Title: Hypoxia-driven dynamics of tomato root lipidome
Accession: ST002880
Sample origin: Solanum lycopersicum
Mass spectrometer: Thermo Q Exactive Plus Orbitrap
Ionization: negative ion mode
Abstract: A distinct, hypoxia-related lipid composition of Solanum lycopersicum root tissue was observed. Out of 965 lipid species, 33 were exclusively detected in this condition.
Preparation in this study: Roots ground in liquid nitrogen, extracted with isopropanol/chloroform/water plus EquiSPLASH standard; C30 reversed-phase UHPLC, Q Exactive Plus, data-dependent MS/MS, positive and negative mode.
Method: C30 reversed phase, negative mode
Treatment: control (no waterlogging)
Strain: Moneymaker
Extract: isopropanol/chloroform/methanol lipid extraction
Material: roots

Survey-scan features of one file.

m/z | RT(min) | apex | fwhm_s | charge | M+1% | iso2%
334.8441 | 0.09 | 6.9e4 | 11 | - | - | -
144.9787 | 0.11 | 1.1e5 | 9 | - | - | -
144.9173 | 0.14 | 1.1e5 | 4 | - | - | -
417.8758 | 0.15 | 2.0e5 | 22 | - | - | -
158.9771 | 0.15 | 8.0e4 | 40 | - | - | -
190.9276 | 0.16 | 5.3e5 | 6 | - | - | -
293.8698 | 0.16 | 1.7e5 | 25 | - | - | -
113.0230 | 0.16 | 8.2e4 | 14 | - | - | -
130.9277 | 0.19 | 2.2e5 | 12 | - | - | -
134.9205 | 0.26 | 1.2e5 | 14 | - | - | -
115.8788 | 0.27 | 9.7e4 | 3 | - | - | -
144.8654 | 0.27 | 9.1e4 | 8 | - | - | -
114.9327 | 0.28 | 3.8e5 | 5 | - | - | -
144.9166 | 0.28 | 1.0e5 | 10 | - | - | -
100.9245 | 0.31 | 4.7e5 | 4 | - | - | -
115.9604 | 0.31 | 8.9e4 | 9 | - | - | -
117.9177 | 0.32 | 4.4e5 | 24 | - | - | -
148.9378 | 0.32 | 7.2e4 | 6 | - | - | -
115.8794 | 0.33 | 9.2e4 | 13 | - | - | -
144.8665 | 0.33 | 9.0e4 | 12 | - | - | -
148.9379 | 0.34 | 7.3e4 | 11 | - | - | -
100.9245 | 0.37 | 4.5e5 | 9 | - | - | -
101.9323 | 0.37 | 3.0e5 | 3 | - | - | -
115.9150 | 0.37 | 9.5e4 | 8 | - | - | -
130.9277 | 0.38 | 1.9e5 | 17 | - | - | -
144.9166 | 0.38 | 1.0e5 | 19 | - | - | -
134.9205 | 0.47 | 1.1e5 | 6 | - | - | -
115.9592 | 0.47 | 9.0e4 | 9 | - | - | -
131.9144 | 0.51 | 3.6e5 | 8 | - | - | -
115.9151 | 0.51 | 8.9e4 | 13 | - | - | -
102.9305 | 0.51 | 7.8e4 | 4 | - | - | -
190.9276 | 0.52 | 3.4e5 | 21 | - | - | -
115.8796 | 0.52 | 7.8e4 | 3 | - | - | -
144.8668 | 0.52 | 7.4e4 | 3 | - | - | -
144.9788 | 0.55 | 8.8e4 | 20 | - | - | -
115.9598 | 0.55 | 8.4e4 | 9 | - | - | -
113.0230 | 0.56 | 6.5e4 | 5 | - | - | -
100.9245 | 0.58 | 4.2e5 | 8 | - | - | -
193.9307 | 0.58 | 6.4e4 | 28 | - | - | -
147.9200 | 0.60 | 1.5e5 | 13 | - | - | -
144.9168 | 0.60 | 9.9e4 | 13 | - | - | -
146.9375 | 0.60 | 9.3e4 | 16 | - | - | -
115.9153 | 0.60 | 9.0e4 | 16 | - | - | -
146.9221 | 0.64 | 2.1e5 | 32 | - | - | -
115.8786 | 0.64 | 8.6e4 | 8 | - | - | -
144.8653 | 0.64 | 8.2e4 | 8 | - | - | -
100.9245 | 0.65 | 4.2e5 | 4 | - | - | -
119.9230 | 0.66 | 8.1e4 | 40 | - | - | -
148.9379 | 0.67 | 7.6e4 | 15 | - | - | -
115.8798 | 0.67 | 6.5e4 | 3 | - | - | -
144.8669 | 0.67 | 6.5e4 | 3 | - | - | -
115.9606 | 0.67 | 6.9e4 | 5 | - | - | -
144.9799 | 0.67 | 6.5e4 | 5 | - | - | -
130.9277 | 0.68 | 1.7e5 | 6 | - | - | -
147.9200 | 0.68 | 1.6e5 | 10 | - | - | -
134.9205 | 0.68 | 1.0e5 | 18 | - | - | -
144.9167 | 0.68 | 8.8e4 | 10 | - | - | -
129.9351 | 0.68 | 6.6e4 | 29 | - | - | -
115.9153 | 0.78 | 7.3e4 | 13 | - | - | -
115.9593 | 0.80 | 1.0e5 | 10 | - | - | -
148.9379 | 0.81 | 6.5e4 | 4 | - | - | -
100.9245 | 0.82 | 4.7e5 | 8 | - | - | -
144.8672 | 0.82 | 6.4e4 | 4 | - | - | -
118.9237 | 0.82 | 5.1e5 | 3 | - | - | -
131.9143 | 0.82 | 4.6e5 | 4 | - | - | -
135.8936 | 0.82 | 4.1e5 | 4 | - | - | -
181.8885 | 0.82 | 3.6e5 | 3 | - | - | -
165.8934 | 0.82 | 3.1e5 | 3 | - | - | -
132.8989 | 0.82 | 2.2e5 | 4 | - | - | -
144.9177 | 0.82 | 7.7e4 | 14 | - | - | -
113.0225 | 0.85 | 3.1e5 | 8 | - | - | -
112.9445 | 0.85 | 2.5e5 | 11 | - | - | -
183.8970 | 0.85 | 1.1e5 | 13 | - | - | -
173.8681 | 0.85 | 1.1e5 | 6 | - | - | -
264.9345 | 0.88 | 5.3e5 | 10 | - | - | -
191.0190 | 0.88 | 5.3e5 | 10 | - | - | -
240.0278 | 0.88 | 4.7e5 | 8 | - | - | -
172.9404 | 0.88 | 4.7e5 | 6 | - | - | -
230.8996 | 0.88 | 4.3e5 | 6 | - | - | -
150.8857 | 0.88 | 4.2e5 | 8 | - | - | -
196.9463 | 0.88 | 3.9e5 | 11 | - | - | -
160.9143 | 0.88 | 3.9e5 | 6 | - | - | -
152.8826 | 0.88 | 3.9e5 | 6 | - | - | -
157.0496 | 0.88 | 3.6e5 | 13 | - | - | -
118.9294 | 0.88 | 3.6e5 | 11 | - | - | -
385.1143 | 0.88 | 3.2e5 | 10 | - | - | -
374.1245 | 0.88 | 3.1e5 | 8 | - | - | -
403.1398 | 0.88 | 3.1e5 | 11 | - | - | -
282.1137 | 0.88 | 3.1e5 | 11 | - | - | -
308.9162 | 0.88 | 3.0e5 | 6 | - | - | -
111.0074 | 0.88 | 3.0e5 | 13 | - | - | -
237.0250 | 0.88 | 2.6e5 | 8 | - | - | -
322.8930 | 0.88 | 2.4e5 | 6 | - | - | -
108.9006 | 0.88 | 2.4e5 | 8 | - | - | -
469.1925 | 0.88 | 2.3e5 | 8 | - | - | -
162.9114 | 0.88 | 2.2e5 | 6 | - | - | -
623.2397 | 0.88 | 2.2e5 | 13 | 1 | 42 | -
145.0131 | 0.88 | 2.0e5 | 11 | - | - | -
250.0567 | 0.88 | 2.0e5 | 11 | - | - | -
431.1925 | 0.88 | 1.9e5 | 13 | - | - | -
483.1082 | 0.88 | 1.9e5 | 6 | - | - | -
244.8765 | 0.88 | 1.9e5 | 6 | - | - | -
565.1927 | 0.88 | 1.8e5 | 6 | - | - | -
242.0244 | 0.88 | 1.7e5 | 6 | - | - | -
366.0926 | 0.88 | 1.6e5 | 6 | - | - | -
160.9782 | 0.88 | 1.6e5 | 29 | - | - | -
313.1421 | 0.88 | 1.6e5 | 6 | - | - | -
319.0589 | 0.88 | 1.6e5 | 8 | - | - | -
329.0873 | 0.88 | 1.5e5 | 13 | - | - | -
401.1089 | 0.88 | 1.4e5 | 6 | - | - | -
120.9263 | 0.88 | 1.3e5 | 8 | - | - | -
474.1770 | 0.88 | 1.3e5 | 8 | - | - | -
371.0990 | 0.88 | 1.2e5 | 8 | - | - | -
378.1114 | 0.88 | 1.2e5 | 8 | - | - | -
132.8666 | 0.88 | 1.2e5 | 8 | - | - | -
314.8616 | 0.88 | 1.1e5 | 8 | - | - | -
298.1083 | 0.88 | 1.1e5 | 8 | - | - | -
318.0903 | 0.88 | 1.1e5 | 6 | - | - | -
304.8327 | 0.88 | 1.1e5 | 7 | - | - | -
198.0401 | 0.88 | 1.0e5 | 11 | - | - | -
461.1591 | 0.88 | 1.0e5 | 6 | - | - | -
510.1532 | 0.88 | 9.5e4 | 6 | - | - | -
379.1612 | 0.88 | 9.1e4 | 10 | - | - | -
251.8852 | 0.88 | 8.9e4 | 8 | - | - | -
159.0393 | 0.88 | 8.3e4 | 26 | - | - | -
471.1865 | 0.88 | 8.3e4 | 8 | - | - | -
112.0026 | 0.88 | 8.2e4 | 8 | - | - | -
661.2148 | 0.88 | 8.0e4 | 6 | - | - | -
255.0275 | 0.88 | 7.8e4 | 6 | - | - | -
347.0715 | 0.88 | 7.2e4 | 6 | - | - | -
296.0623 | 0.88 | 7.2e4 | 6 | - | - | -
406.1276 | 0.88 | 7.2e4 | 6 | - | - | -
152.9949 | 0.88 | 6.5e4 | 6 | - | - | -
449.1455 | 0.90 | 4.0e5 | 10 | - | - | -
309.1193 | 0.90 | 3.5e5 | 10 | - | - | -
112.9458 | 0.90 | 3.1e5 | 11 | - | - | -
113.0234 | 0.90 | 3.1e5 | 11 | - | - | -
384.9354 | 0.90 | 3.0e5 | 6 | - | - | -
228.9932 | 0.90 | 3.0e5 | 11 | - | - | -
299.0903 | 0.90 | 2.9e5 | 10 | - | - | -
129.9745 | 0.90 | 2.9e5 | 6 | - | - | -
358.0829 | 0.90 | 2.9e5 | 10 | - | - | -
439.1165 | 0.90 | 2.8e5 | 8 | - | - | -
112.9875 | 0.90 | 2.4e5 | 10 | - | - | -
365.1375 | 0.90 | 2.2e5 | 10 | - | - | -
172.0242 | 0.90 | 2.2e5 | 11 | - | - | -
186.1128 | 0.90 | 2.2e5 | 13 | - | - | -
332.9220 | 0.90 | 2.1e5 | 8 | - | - | -
421.0910 | 0.90 | 2.0e5 | 6 | - | - | -
348.0540 | 0.90 | 1.7e5 | 6 | - | - | -
459.1639 | 0.90 | 1.6e5 | 6 | - | - | -
555.1638 | 0.90 | 1.5e5 | 6 | - | - | -
296.0822 | 0.90 | 1.5e5 | 10 | - | - | -
345.0746 | 0.90 | 1.5e5 | 8 | - | - | -
226.0119 | 0.90 | 1.5e5 | 8 | - | - | -
127.0365 | 0.90 | 1.5e5 | 11 | - | - | -
297.1111 | 0.90 | 1.3e5 | 10 | - | - | -
601.2272 | 0.90 | 1.2e5 | 8 | - | - | -
112.9789 | 0.90 | 1.1e5 | 8 | - | - | -
301.0870 | 0.90 | 9.9e4 | 6 | - | - | -
186.9174 | 0.90 | 9.9e4 | 8 | - | - | -
302.0663 | 0.90 | 9.5e4 | 6 | - | - | -
204.0508 | 0.90 | 9.2e4 | 8 | - | - | -
381.1324 | 0.90 | 9.2e4 | 6 | - | - | -
475.2183 | 0.90 | 8.6e4 | 10 | - | - | -
123.0186 | 0.90 | 8.2e4 | 13 | - | - | -
641.2496 | 0.90 | 8.2e4 | 6 | - | - | -
371.1363 | 0.90 | 8.0e4 | 11 | - | - | -
211.0606 | 0.90 | 7.7e4 | 11 | - | - | -
403.1035 | 0.90 | 7.0e4 | 10 | - | - | -
207.0115 | 0.90 | 6.9e4 | 6 | - | - | -
182.9764 | 0.90 | 6.7e4 | 6 | - | - | -
112.9909 | 0.90 | 6.7e4 | 8 | - | - | -
359.0778 | 0.93 | 3.3e5 | 6 | - | - | -
333.1932 | 0.93 | 1.1e5 | 13 | - | - | -
421.1632 | 0.93 | 1.1e5 | 6 | - | - | -
383.1479 | 0.93 | 8.4e4 | 8 | - | - | -
327.1217 | 0.96 | 4.1e5 | 11 | - | - | -
265.1197 | 0.96 | 1.2e5 | 22 | - | - | -
231.0871 | 0.96 | 1.1e5 | 16 | - | - | -
218.0302 | 0.96 | 9.0e4 | 10 | - | - | -
167.0340 | 0.99 | 5.3e5 | 11 | - | - | -
177.0185 | 0.99 | 5.3e5 | 8 | - | - | -
163.0391 | 0.99 | 5.3e5 | 8 | - | - | -
117.0544 | 0.99 | 5.1e5 | 10 | - | - | -
130.9429 | 0.99 | 4.6e5 | 8 | - | - | -
147.0651 | 0.99 | 4.2e5 | 11 | - | - | -
278.0882 | 0.99 | 3.9e5 | 13 | - | - | -
268.0595 | 0.99 | 3.9e5 | 11 | - | - | -
214.1443 | 0.99 | 3.4e5 | 11 | - | - | -
159.0652 | 0.99 | 3.2e5 | 16 | - | - | -
145.0496 | 0.99 | 3.1e5 | 16 | - | - | -
431.2288 | 0.99 | 2.9e5 | 13 | - | - | -
301.0717 | 0.99 | 2.9e5 | 11 | - | - | -
197.0813 | 0.99 | 2.7e5 | 11 | - | - | -
569.2450 | 0.99 | 2.5e5 | 14 | - | - | -
283.1091 | 0.99 | 2.3e5 | 10 | - | - | -
215.0920 | 0.99 | 2.3e5 | 10 | - | - | -
227.0921 | 0.99 | 2.2e5 | 14 | - | - | -
239.1053 | 0.99 | 2.1e5 | 8 | - | - | -
410.0754 | 0.99 | 2.1e5 | 11 | - | - | -
179.0341 | 0.99 | 2.0e5 | 8 | - | - | -
261.9142 | 0.99 | 2.0e5 | 15 | - | - | -
611.2556 | 0.99 | 2.0e5 | 14 | - | - | -
235.0610 | 0.99 | 1.9e5 | 6 | - | - | -
407.1565 | 0.99 | 1.9e5 | 10 | - | - | -
301.1195 | 0.99 | 1.9e5 | 10 | - | - | -
203.0918 | 0.99 | 1.8e5 | 11 | - | - | -
197.0449 | 0.99 | 1.8e5 | 13 | - | - | -
513.1191 | 0.99 | 1.8e5 | 8 | - | - | -
201.0761 | 0.99 | 1.8e5 | 13 | - | - | -
237.0766 | 0.99 | 1.7e5 | 13 | - | - | -
270.0564 | 0.99 | 1.7e5 | 11 | - | - | -
193.0499 | 0.99 | 1.7e5 | 8 | - | - | -
209.0449 | 0.99 | 1.6e5 | 10 | - | - | -
208.0068 | 0.99 | 1.5e5 | 11 | - | - | -
155.0703 | 0.99 | 1.5e5 | 10 | - | - | -
232.0823 | 0.99 | 1.5e5 | 11 | - | - | -
136.0392 | 0.99 | 1.5e5 | 6 | - | - | -
271.1182 | 0.99 | 1.4e5 | 6 | - | - | -
189.0761 | 0.99 | 1.4e5 | 13 | - | - | -
249.0615 | 0.99 | 1.4e5 | 11 | - | - | -
213.0764 | 0.99 | 1.3e5 | 13 | - | - | -
417.2134 | 0.99 | 1.2e5 | 13 | - | - | -
259.1187 | 0.99 | 1.2e5 | 10 | - | - | -
183.0655 | 0.99 | 1.2e5 | 13 | - | - | -
117.0179 | 0.99 | 1.2e5 | 18 | - | - | -
165.0183 | 0.99 | 1.1e5 | 11 | - | - | -
162.0185 | 0.99 | 1.1e5 | 22 | - | - | -
196.0245 | 0.99 | 1.1e5 | 10 | - | - | -
379.1253 | 0.99 | 1.1e5 | 11 | - | - | -
200.1286 | 0.99 | 1.0e5 | 11 | - | - | -
319.1318 | 0.99 | 1.0e5 | 10 | - | - | -
323.1349 | 0.99 | 1.0e5 | 13 | - | - | -
343.1398 | 0.99 | 1.0e5 | 10 | - | - | -
164.0343 | 0.99 | 1.0e5 | 14 | - | - | -
127.0388 | 0.99 | 9.7e4 | 11 | - | - | -
391.1614 | 0.99 | 9.5e4 | 11 | - | - | -
143.0338 | 0.99 | 9.3e4 | 16 | - | - | -
473.2010 | 0.99 | 9.0e4 | 8 | - | - | -
317.1146 | 0.99 | 8.7e4 | 11 | - | - | -
345.1555 | 0.99 | 8.5e4 | 16 | - | - | -
275.1503 | 0.99 | 8.4e4 | 13 | - | - | -
393.1774 | 0.99 | 8.1e4 | 13 | - | - | -
405.1385 | 0.99 | 7.0e4 | 10 | - | - | -
199.0970 | 1.01 | 5.0e5 | 8 | - | - | -
209.0814 | 1.01 | 4.9e5 | 8 | - | - | -
175.0967 | 1.01 | 4.6e5 | 6 | - | - | -
239.0924 | 1.01 | 4.4e5 | 8 | - | - | -
479.2137 | 1.01 | 4.2e5 | 10 | - | - | -
217.1078 | 1.01 | 4.2e5 | 8 | - | - | -
225.1129 | 1.01 | 3.5e5 | 8 | - | - | -
195.0656 | 1.01 | 3.5e5 | 8 | - | - | -
177.0549 | 1.01 | 3.4e5 | 8 | - | - | -
213.1128 | 1.01 | 3.3e5 | 8 | - | - | -
269.1397 | 1.01 | 3.1e5 | 8 | - | - | -
257.1032 | 1.01 | 3.1e5 | 6 | - | - | -
243.1237 | 1.01 | 3.0e5 | 8 | - | - | -
204.0661 | 1.01 | 3.0e5 | 6 | - | - | -
287.1502 | 1.01 | 2.9e5 | 8 | - | - | -
231.1599 | 1.01 | 2.7e5 | 11 | - | - | -
281.0457 | 1.01 | 2.7e5 | 13 | - | - | -
497.2240 | 1.01 | 2.4e5 | 8 | - | - | -
157.0860 | 1.01 | 2.4e5 | 10 | - | - | -
227.0711 | 1.01 | 2.3e5 | 6 | - | - | -
341.1969 | 1.01 | 2.0e5 | 13 | - | - | -
163.0238 | 1.01 | 1.9e5 | 22 | - | - | -
181.0862 | 1.01 | 1.9e5 | 8 | - | - | -
165.0547 | 1.01 | 1.9e5 | 10 | - | - | -
301.1657 | 1.01 | 1.8e5 | 18 | - | - | -
238.0719 | 1.01 | 1.8e5 | 8 | - | - | -
583.2605 | 1.01 | 1.8e5 | 11 | - | - | -
323.1865 | 1.01 | 1.8e5 | 10 | - | - | -
521.1245 | 1.01 | 1.8e5 | 13 | - | - | -
283.1552 | 1.01 | 1.7e5 | 14 | - | - | -
287.0446 | 1.01 | 1.7e5 | 6 | - | - | -
245.1394 | 1.01 | 1.6e5 | 11 | - | - | -
271.1553 | 1.01 | 1.6e5 | 11 | - | - | -
327.1815 | 1.01 | 1.6e5 | 8 | - | - | -
229.1078 | 1.01 | 1.6e5 | 10 | - | - | -
231.1235 | 1.01 | 1.5e5 | 8 | - | - | -
207.0657 | 1.01 | 1.5e5 | 8 | - | - | -
161.0809 | 1.01 | 1.5e5 | 8 | - | - | -
154.0135 | 1.01 | 1.5e5 | 10 | - | - | -
260.9163 | 1.01 | 1.5e5 | 15 | - | - | -
143.0702 | 1.01 | 1.4e5 | 13 | - | - | -
357.1923 | 1.01 | 1.4e5 | 6 | - | - | -
103.0386 | 1.01 | 1.4e5 | 18 | - | - | -
223.0609 | 1.01 | 1.3e5 | 8 | - | - | -
173.0004 | 1.01 | 1.3e5 | 5 | - | - | -
291.1451 | 1.01 | 1.3e5 | 6 | - | - | -
273.1345 | 1.01 | 1.2e5 | 10 | - | - | -
301.1294 | 1.01 | 1.1e5 | 10 | - | - | -
299.1864 | 1.01 | 1.1e5 | 14 | - | - | -
625.2711 | 1.01 | 1.1e5 | 10 | - | - | -
329.1610 | 1.01 | 1.1e5 | 18 | - | - | -
311.1502 | 1.01 | 1.1e5 | 8 | - | - | -
337.1302 | 1.01 | 1.1e5 | 6 | - | - | -
241.1082 | 1.01 | 1.1e5 | 13 | - | - | -
225.0764 | 1.01 | 1.1e5 | 11 | - | - | -
205.0865 | 1.01 | 1.1e5 | 5 | - | - | -
241.0388 | 1.01 | 1.1e5 | 6 | - | - | -
166.0500 | 1.01 | 1.1e5 | 16 | - | - | -
167.0703 | 1.01 | 1.1e5 | 11 | - | - | -
519.1084 | 1.01 | 1.1e5 | 10 | - | - | -
289.1658 | 1.01 | 1.1e5 | 11 | - | - | -
179.0705 | 1.01 | 1.1e5 | 8 | - | - | -
247.1186 | 1.01 | 1.0e5 | 11 | - | - | -
147.0441 | 1.01 | 1.0e5 | 8 | - | - | -
317.1606 | 1.01 | 9.5e4 | 11 | - | - | -
115.0387 | 1.01 | 9.5e4 | 22 | - | - | -
321.1710 | 1.01 | 9.1e4 | 8 | - | - | -
345.2286 | 1.01 | 8.7e4 | 8 | - | - | -
207.1021 | 1.01 | 8.5e4 | 6 | - | - | -
283.1181 | 1.01 | 8.2e4 | 10 | - | - | -
255.0662 | 1.01 | 8.2e4 | 11 | - | - | -
281.1396 | 1.01 | 7.9e4 | 10 | - | - | -
223.0972 | 1.01 | 7.7e4 | 11 | - | - | -
233.1026 | 1.01 | 7.5e4 | 16 | - | - | -
259.1914 | 1.01 | 7.4e4 | 13 | - | - | -
153.0546 | 1.01 | 7.3e4 | 16 | - | - | -
305.1178 | 1.01 | 6.9e4 | 10 | - | - | -
347.0597 | 1.04 | 4.8e5 | 10 | - | - | -
255.1238 | 1.04 | 4.8e5 | 10 | - | - | -
229.1442 | 1.04 | 4.7e5 | 11 | - | - | -
325.2021 | 1.04 | 4.4e5 | 13 | 1 | 19 | -
241.1444 | 1.04 | 4.2e5 | 13 | - | - | -
227.1286 | 1.04 | 4.0e5 | 13 | - | - | -
169.0861 | 1.04 | 4.0e5 | 10 | - | - | -
219.1750 | 1.04 | 3.5e5 | 8 | - | - | -
303.1451 | 1.04 | 2.6e5 | 10 | - | - | -
255.1602 | 1.04 | 2.5e5 | 14 | - | - | -
183.1018 | 1.04 | 2.5e5 | 8 | - | - | -
315.1816 | 1.04 | 2.3e5 | 8 | - | - | -
257.1395 | 1.04 | 2.1e5 | 10 | - | - | -
185.1175 | 1.04 | 2.0e5 | 8 | - | - | -
199.1332 | 1.04 | 1.9e5 | 13 | - | - | -
225.0555 | 1.04 | 1.8e5 | 6 | - | - | -
307.1553 | 1.04 | 1.8e5 | 10 | - | - | -
235.1701 | 1.04 | 1.8e5 | 8 | - | - | -
285.1343 | 1.04 | 1.8e5 | 16 | - | - | -
299.1499 | 1.04 | 1.7e5 | 13 | - | - | -
168.0293 | 1.04 | 1.7e5 | 6 | - | - | -
135.0439 | 1.04 | 1.7e5 | 8 | - | - | -
297.1709 | 1.04 | 1.7e5 | 13 | - | - | -
639.3754 | 1.04 | 1.6e5 | 6 | - | - | -
329.1972 | 1.04 | 1.5e5 | 13 | - | - | -
313.1655 | 1.04 | 1.5e5 | 22 | - | - | -
217.1441 | 1.04 | 1.4e5 | 10 | - | - | -
325.1659 | 1.04 | 1.4e5 | 13 | - | - | -
287.0021 | 1.04 | 1.3e5 | 13 | - | - | -
235.9417 | 1.04 | 1.3e5 | 8 | - | - | -
115.0751 | 1.04 | 1.2e5 | 11 | - | - | -
346.2026 | 1.04 | 1.2e5 | 6 | - | - | -
269.1760 | 1.04 | 1.2e5 | 13 | - | - | -
301.2022 | 1.04 | 1.2e5 | 8 | - | - | -
141.0909 | 1.04 | 1.2e5 | 14 | - | - | -
281.1758 | 1.04 | 1.2e5 | 13 | - | - | -
259.1550 | 1.04 | 1.1e5 | 8 | - | - | -
412.9667 | 1.04 | 1.0e5 | 8 | - | - | -
223.0280 | 1.04 | 9.6e4 | 8 | - | - | -
323.1502 | 1.04 | 9.5e4 | 8 | - | - | -
273.0437 | 1.04 | 9.3e4 | 6 | - | - | -
267.0876 | 1.04 | 9.1e4 | 8 | - | - | -
267.1239 | 1.04 | 8.8e4 | 8 | - | - | -
279.1268 | 1.04 | 7.6e4 | 14 | - | - | -
369.1920 | 1.04 | 7.4e4 | 8 | - | - | -
245.1029 | 1.04 | 7.4e4 | 11 | - | - | -
363.1665 | 1.04 | 7.0e4 | 6 | - | - | -
251.0173 | 1.07 | 4.7e5 | 8 | - | - | -
295.1551 | 1.07 | 3.8e5 | 11 | - | - | -
316.0257 | 1.07 | 2.8e5 | 6 | - | - | -
152.0342 | 1.07 | 2.6e5 | 8 | - | - | -
271.0283 | 1.07 | 2.1e5 | 8 | - | - | -
211.1334 | 1.07 | 9.7e4 | 16 | - | - | -
197.1176 | 1.07 | 7.4e4 | 6 | - | - | -
150.0008 | 1.07 | 6.9e4 | 6 | - | - | -
146.9265 | 1.07 | 6.8e4 | 10 | - | - | -
239.0713 | 1.09 | 3.5e5 | 8 | - | - | -
243.1601 | 1.09 | 2.7e5 | 13 | - | - | -
291.0700 | 1.09 | 8.4e4 | 6 | - | - | -
267.1602 | 1.12 | 4.9e5 | 11 | 1 | 20 | -
120.8995 | 1.12 | 4.9e5 | 8 | - | - | -
193.0863 | 1.12 | 3.8e5 | 13 | - | - | -
421.2082 | 1.12 | 3.3e5 | 8 | - | - | -
393.1011 | 1.12 | 2.6e5 | 8 | - | - | -
223.1336 | 1.12 | 2.1e5 | 11 | - | - | -
392.0936 | 1.12 | 1.8e5 | 16 | - | - | -
423.1639 | 1.12 | 1.5e5 | 10 | - | - | -
311.1865 | 1.12 | 1.5e5 | 16 | - | - | -
318.1919 | 1.12 | 1.5e5 | 8 | - | - | -
283.1915 | 1.12 | 9.9e4 | 11 | - | - | -
213.1490 | 1.12 | 7.9e4 | 11 | - | - | -
220.1461 | 1.15 | 5.2e5 | 6 | - | - | -
571.2551 | 1.15 | 4.5e5 | 6 | - | - | -
413.0784 | 1.15 | 4.5e5 | 6 | - | - | -
435.2237 | 1.15 | 3.3e5 | 10 | - | - | -
575.3254 | 1.15 | 3.2e5 | 5 | - | - | -
265.1063 | 1.15 | 3.1e5 | 10 | - | - | -
257.1756 | 1.15 | 2.8e5 | 11 | - | - | -
